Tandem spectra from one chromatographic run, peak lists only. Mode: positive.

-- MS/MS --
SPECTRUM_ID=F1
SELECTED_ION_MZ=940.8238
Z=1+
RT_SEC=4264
No.,peak_mz,Abundance (%)
1,269.1826,4
2,287.1594,9
3,593.6063,5
4,619.6094,100
5,625.5566,17
6,627.5780,8
7,639.5848,11
8,641.5811,16
9,905.9421,6
10,922.9940,4
11,923.8870,82

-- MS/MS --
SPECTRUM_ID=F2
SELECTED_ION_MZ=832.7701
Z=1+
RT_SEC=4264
No.,peak_mz,Abundance (%)
1,100.1118,6
2,149.0445,12
3,184.0722,100
4,185.0755,12
5,221.0836,11
6,225.0424,5
7,281.0489,7
8,285.0073,14
9,299.0602,10
10,355.0685,13
11,359.0273,7

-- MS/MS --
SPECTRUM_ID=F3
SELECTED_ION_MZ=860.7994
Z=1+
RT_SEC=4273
No.,peak_mz,Abundance (%)
1,538.5614,9
2,539.5871,5
3,561.5828,40
4,563.5671,43
5,575.5547,10
6,577.6725,7
7,578.6768,6
8,587.6578,45
9,589.6912,11
10,601.6549,11
11,602.6522,5
12,603.6062,18
13,604.6162,5
14,842.9581,10
15,843.8523,100

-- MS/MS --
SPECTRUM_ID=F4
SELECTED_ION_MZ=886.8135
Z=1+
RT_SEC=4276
No.,peak_mz,Abundance (%)
1,95.0853,100
2,109.1010,96
3,121.1005,47
4,152.1098,43
5,166.1122,45
6,181.9917,38
7,184.0729,53
8,268.8905,52
9,270.7056,54
10,321.0480,55
11,337.3882,45
12,374.0101,51
13,403.9170,48
14,418.7514,58
15,488.3891,54
16,539.4578,45
17,601.5071,61
18,602.5120,81
19,629.5510,57
20,825.1066,51
21,831.8618,48
22,842.1534,56
23,866.9211,52

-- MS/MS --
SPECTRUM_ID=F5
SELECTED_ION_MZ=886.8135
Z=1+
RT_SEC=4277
No.,peak_mz,Abundance (%)
1,537.6657,5
2,564.6820,9
3,565.6860,11
4,579.5576,6
5,587.5861,50
6,589.5966,29
7,599.6412,4
8,600.6279,17
9,601.5635,43
10,602.5836,27
11,603.5963,26
12,604.5868,15
13,627.6803,5
14,628.5778,19
15,629.6215,33
16,630.6921,10
17,851.9098,6
18,867.8590,7
19,868.9474,22
20,869.8788,100

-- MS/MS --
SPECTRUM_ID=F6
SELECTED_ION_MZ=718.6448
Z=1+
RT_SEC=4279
No.,peak_mz,Abundance (%)
1,183.9753,82
2,269.2485,4
3,367.2840,5
4,369.3616,23
5,380.3741,4
6,459.3500,4
7,478.4030,9
8,532.8983,6
9,536.5239,7
10,562.6962,4
11,577.5115,55
12,578.4668,5
13,588.5737,7
14,620.5685,10
15,641.9440,5
16,644.5953,7
17,655.5450,9
18,656.7036,10
19,658.6671,14
20,660.8522,12
21,662.2118,6
22,672.7770,7
23,677.0652,5
24,682.6967,10
25,683.7900,8
26,700.1115,19
27,700.7843,100
28,701.7157,25

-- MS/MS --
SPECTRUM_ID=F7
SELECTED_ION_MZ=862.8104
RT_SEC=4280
No.,peak_mz,Abundance (%)
1,535.4828,8
2,537.6163,10
3,549.5482,4
4,551.6036,4
5,561.5883,17
6,562.8483,6
7,563.5576,46
8,564.5809,10
9,565.5826,12
10,575.6447,11
11,577.5699,56
12,578.5698,75
13,579.5957,54
14,580.5897,100
15,589.6016,32
16,591.5997,7
17,603.6725,7
18,605.6124,49
19,606.5951,97
20,844.8588,13
21,845.8627,42

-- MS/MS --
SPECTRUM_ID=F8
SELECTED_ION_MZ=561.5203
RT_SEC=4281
No.,peak_mz,Abundance (%)
1,123.1264,13
2,135.0580,13
3,137.1154,10
4,141.0731,7
5,151.0715,7
6,155.1845,13
7,165.1635,8
8,177.1942,10
9,179.1803,12
10,183.1984,7
11,221.2424,11
12,225.2154,15
13,237.1808,12
14,245.2489,27
15,263.1924,22
16,281.2514,44
17,289.2133,27
18,295.2854,10
19,305.3047,22
20,307.3303,33
21,319.2834,34
22,321.3711,11
23,353.3133,9
24,449.4569,11
25,501.4631,8
26,503.5288,13
27,543.5161,100
28,544.5333,15

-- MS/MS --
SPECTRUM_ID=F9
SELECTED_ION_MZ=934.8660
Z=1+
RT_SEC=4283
No.,peak_mz,Abundance (%)
1,103.8643,27
2,112.9802,22
3,195.8771,27
4,261.2472,24
5,301.1261,26
6,311.2939,63
7,407.0358,25
8,445.3221,23
9,510.6861,29
10,614.8895,28
11,650.5156,100
12,705.7481,22
13,799.8488,26

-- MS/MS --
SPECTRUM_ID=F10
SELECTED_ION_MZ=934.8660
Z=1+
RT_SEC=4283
No.,peak_mz,Abundance (%)
1,283.2504,4
2,327.3976,7
3,601.6052,6
4,603.7971,5
5,604.6466,25
6,605.6035,47
7,606.6971,62
8,607.5753,28
9,619.6211,18
10,627.7775,8
11,628.6643,11
12,629.6614,20
13,630.7086,38
14,632.7356,24
15,633.6686,69
16,634.6829,60
17,635.6870,37
18,649.6018,44
19,650.6536,100
20,651.5546,5
21,652.8165,13
22,653.7023,5
23,678.6571,9
24,874.8606,4
25,890.0177,4
26,900.0265,5
27,916.9369,24
28,917.8990,68

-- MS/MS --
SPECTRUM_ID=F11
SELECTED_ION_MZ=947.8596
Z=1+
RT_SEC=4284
No.,peak_mz,Abundance (%)
1,580.6008,25
2,602.6453,23
3,603.9006,31
4,604.6178,20
5,606.7800,25
6,607.5374,15
7,621.6372,21
8,623.5980,21
9,632.6863,20
10,641.5884,16
11,648.7559,27
12,649.6427,34
13,662.6987,16
14,663.6830,26
15,665.6838,29
16,667.7070,19
17,677.7491,15
18,678.7343,26
19,679.6483,21
20,691.5510,45
21,870.2365,15
22,887.9644,24
23,903.6219,19
24,911.9176,22
25,912.9611,27
26,920.0632,18
27,929.9310,100
28,931.0087,55

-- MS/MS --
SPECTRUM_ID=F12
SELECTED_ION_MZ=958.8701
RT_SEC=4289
No.,peak_mz,Abundance (%)
1,602.7013,12
2,603.6899,14
3,604.7308,9
4,605.7206,8
5,629.6323,4
6,630.6589,15
7,631.6510,16
8,632.6934,5
9,633.7571,5
10,657.6843,10
11,658.6602,33
12,659.6678,45
13,660.6710,15
14,661.8033,16
15,684.7739,4
16,685.7862,7
17,923.9280,9
18,941.9664,100

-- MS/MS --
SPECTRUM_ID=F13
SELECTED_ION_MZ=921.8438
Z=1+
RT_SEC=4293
No.,peak_mz,Abundance (%)
1,345.3210,7
2,467.4616,8
3,509.5731,9
4,555.6486,9
5,575.5862,8
6,576.5802,9
7,580.9573,10
8,583.6639,23
9,589.5966,30
10,591.7490,9
11,593.6056,7
12,601.6100,14
13,605.7388,23
14,606.6740,63
15,619.6846,86
16,620.6541,100
17,621.6549,37
18,622.6342,66
19,623.6494,10
20,639.7371,59
21,648.6035,8
22,653.8036,8
23,655.7852,10
24,669.5154,8
25,848.2186,7
26,886.9720,33
27,903.9832,98
28,904.9468,34

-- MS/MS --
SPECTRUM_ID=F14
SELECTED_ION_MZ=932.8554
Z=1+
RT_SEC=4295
No.,peak_mz,Abundance (%)
1,602.6223,5
2,603.6245,24
3,604.5759,51
4,605.6089,51
5,606.6219,14
6,607.7157,10
7,629.5936,7
8,630.6044,30
9,631.6204,50
10,632.5957,73
11,633.6034,85
12,634.6755,16
13,635.6169,17
14,658.6764,6
15,659.6903,10
16,897.9415,9
17,915.8776,100

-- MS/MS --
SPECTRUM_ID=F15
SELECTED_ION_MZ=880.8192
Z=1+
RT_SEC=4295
No.,peak_mz,Abundance (%)
1,577.6260,24
2,578.6350,77
3,579.6247,100
4,580.6194,56
5,581.6144,62
6,605.6549,20
7,606.6703,73
8,607.6615,89
9,863.8881,17

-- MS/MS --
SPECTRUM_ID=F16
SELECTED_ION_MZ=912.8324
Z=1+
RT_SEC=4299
No.,peak_mz,Abundance (%)
1,563.6371,34
2,566.6530,4
3,589.6530,4
4,606.6229,5
5,613.6223,15
6,625.6482,9
7,626.6141,32
8,627.6217,47
9,628.6340,39
10,629.6307,41
11,630.5931,11
12,639.7146,5
13,653.6361,6
14,655.7291,6
15,894.1586,5
16,895.2764,13
17,895.9264,100

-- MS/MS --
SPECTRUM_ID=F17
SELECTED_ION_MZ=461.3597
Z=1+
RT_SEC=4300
No.,peak_mz,Abundance (%)
1,99.1048,31
2,113.0929,6
3,141.1077,66
4,149.0603,9
5,155.0885,45
6,289.1050,100
7,303.1212,81
8,307.1952,33
9,321.2292,36
10,387.1995,4
11,443.4041,14

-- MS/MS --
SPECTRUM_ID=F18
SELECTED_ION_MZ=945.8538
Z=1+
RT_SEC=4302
No.,peak_mz,Abundance (%)
1,576.5894,5
2,590.7159,4
3,602.6538,10
4,603.5929,19
5,604.6377,41
6,617.6582,31
7,618.6155,45
8,619.6577,8
9,620.7731,11
10,629.6953,8
11,630.6493,16
12,631.6798,23
13,632.6388,44
14,643.8463,6
15,644.7208,7
16,645.6461,46
17,646.6559,100
18,647.6053,10
19,648.7523,19
20,660.5854,5
21,671.7167,5
22,672.7168,6
23,900.9935,4
24,910.9514,11
25,927.9492,20
26,928.8986,92
27,945.8577,38

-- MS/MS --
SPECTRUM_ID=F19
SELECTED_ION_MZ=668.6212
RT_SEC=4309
No.,peak_mz,Abundance (%)
1,369.3794,38
2,370.4140,100
3,371.3865,67
4,605.6364,5
5,623.5572,6
6,650.6599,13
7,651.7004,16

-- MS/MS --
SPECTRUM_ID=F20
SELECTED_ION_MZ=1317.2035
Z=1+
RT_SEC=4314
No.,peak_mz,Abundance (%)
1,417.3770,20
2,574.7770,23
3,706.5599,15
4,814.8781,19
5,988.1119,20
6,1068.1395,20
7,1069.2916,21
8,1096.5726,26
9,1101.9338,25
10,1119.7626,18
11,1131.1584,18
12,1141.0587,20
13,1173.3438,15
14,1180.3419,22
15,1204.8492,29
16,1217.5918,28
17,1229.3716,40
18,1237.6621,14
19,1241.0763,36
20,1245.9401,22
21,1255.4576,31
22,1257.3894,37
23,1271.5128,51
24,1275.5162,18
25,1281.1282,14
26,1299.1577,100
27,1299.8910,33
28,1300.7632,14

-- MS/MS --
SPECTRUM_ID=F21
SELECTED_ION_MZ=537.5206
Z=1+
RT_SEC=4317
No.,peak_mz,Abundance (%)
1,99.1054,5
2,113.1531,5
3,127.1040,9
4,141.1698,12
5,155.1587,9
6,169.1891,9
7,183.1236,6
8,225.1574,20
9,239.1301,12
10,263.2231,18
11,281.1696,71
12,282.1318,12
13,297.3087,20
14,479.4163,8
15,501.5118,4
16,504.1381,34
17,505.1889,5
18,519.9749,100

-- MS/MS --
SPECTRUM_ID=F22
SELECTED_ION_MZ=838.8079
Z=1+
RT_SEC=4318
No.,peak_mz,Abundance (%)
1,184.0724,7
2,537.6066,47
3,538.6113,31
4,539.6014,41
5,551.5120,33
6,552.5688,6
7,553.6530,9
8,563.5729,20
9,564.5849,66
10,565.5886,100
11,566.6227,6
12,578.7032,6
13,579.5917,15
14,593.6401,5
15,653.6275,43
16,655.7622,5
17,761.5997,11
18,778.7100,28
19,779.6957,77
20,780.6965,14
21,791.6876,12
22,819.6307,6
23,820.9247,23
24,821.8279,86

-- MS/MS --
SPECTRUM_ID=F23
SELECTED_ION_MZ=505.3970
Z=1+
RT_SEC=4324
No.,peak_mz,Abundance (%)
1,165.1731,6
2,261.2717,5
3,281.0799,7
4,282.2780,5
5,283.0806,9
6,417.2528,9
7,429.4304,5
8,431.3225,4
9,443.4991,5
10,445.4270,22
11,447.2116,20
12,460.3762,16
13,461.4218,5
14,463.5338,4
15,469.3891,8
16,486.5869,10
17,487.4782,100
18,488.3550,19

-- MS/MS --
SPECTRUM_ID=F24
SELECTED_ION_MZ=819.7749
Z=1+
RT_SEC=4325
No.,peak_mz,Abundance (%)
1,184.0204,5
2,537.5727,11
3,551.5587,12
4,563.5999,100
5,801.7789,4

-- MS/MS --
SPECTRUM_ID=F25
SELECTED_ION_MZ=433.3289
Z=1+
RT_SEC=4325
No.,peak_mz,Abundance (%)
1,99.1031,16
2,127.0712,55
3,141.0284,61
4,149.0075,19
5,275.0758,100
6,289.0921,97
7,293.1562,30
8,307.2043,27
9,320.9339,24
10,322.9447,16
11,415.3595,16
12,416.2981,6

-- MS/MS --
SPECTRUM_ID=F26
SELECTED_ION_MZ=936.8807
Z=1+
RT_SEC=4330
No.,peak_mz,Abundance (%)
1,578.6932,10
2,579.6274,20
3,580.6071,11
4,581.6816,5
5,603.6385,4
6,604.8523,6
7,605.5950,22
8,606.6092,41
9,607.6136,55
10,608.6963,58
11,609.6646,29
12,632.5555,17
13,633.6390,40
14,634.6318,74
15,635.6505,100
16,636.6599,85
17,637.6671,49
18,660.6542,5
19,661.7368,12
20,662.7551,23
21,663.6907,17
22,664.7329,5
23,918.9745,31
24,920.0177,74

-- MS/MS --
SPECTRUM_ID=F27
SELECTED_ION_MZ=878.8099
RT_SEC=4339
No.,peak_mz,Abundance (%)
1,577.6041,96
2,578.6013,23
3,579.6123,84
4,604.6486,13
5,605.6122,100
6,606.3582,5
7,861.8711,17

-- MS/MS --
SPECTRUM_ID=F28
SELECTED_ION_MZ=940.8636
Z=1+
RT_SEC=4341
No.,peak_mz,Abundance (%)
1,600.8379,6
2,612.6924,6
3,627.7391,6
4,628.7057,13
5,629.6993,8
6,630.7031,6
7,655.8169,25
8,656.6925,32
9,657.8513,13
10,658.8010,29
11,683.6779,9
12,684.7887,13
13,685.8036,5
14,808.7853,5
15,838.9016,5
16,853.1110,6
17,855.9163,4
18,880.8108,17
19,881.6948,16
20,883.0665,12
21,885.1506,7
22,894.9513,5
23,895.9995,5
24,898.2430,5
25,905.0475,10
26,922.2346,22
27,923.0138,100
28,923.9508,46

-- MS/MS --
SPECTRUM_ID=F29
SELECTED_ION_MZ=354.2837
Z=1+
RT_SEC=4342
No.,peak_mz,Abundance (%)
1,103.0840,100
2,175.0703,72
3,336.3899,7
4,337.2448,28

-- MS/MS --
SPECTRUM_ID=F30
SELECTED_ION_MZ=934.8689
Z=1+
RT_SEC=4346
No.,peak_mz,Abundance (%)
1,575.6039,7
2,576.5592,21
3,577.6693,26
4,578.6846,9
5,579.6605,12
6,603.6764,13
7,604.6477,37
8,605.6484,59
9,606.6820,33
10,607.6495,44
11,608.7900,6
12,609.6895,7
13,631.7612,16
14,632.6780,65
15,633.6602,96
16,634.6699,78
17,635.6825,100
18,636.6572,38
19,637.6843,46
20,659.7538,8
21,660.7153,25
22,661.6927,58
23,662.6797,10
24,663.7118,14
25,688.8162,5
26,900.0795,5
27,916.9098,17
28,917.9498,64

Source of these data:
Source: Mus musculus
Mass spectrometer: LTQ Orbitrap Velos Pro
Preparation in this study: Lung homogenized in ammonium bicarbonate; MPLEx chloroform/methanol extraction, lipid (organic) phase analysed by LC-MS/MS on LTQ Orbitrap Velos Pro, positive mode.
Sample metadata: treatment: mock inoculation (PBS); time: 7 days; material: lung; method: lipidomics LC-MS/MS positive mode, LTQ Orbitrap Velos Pro
Data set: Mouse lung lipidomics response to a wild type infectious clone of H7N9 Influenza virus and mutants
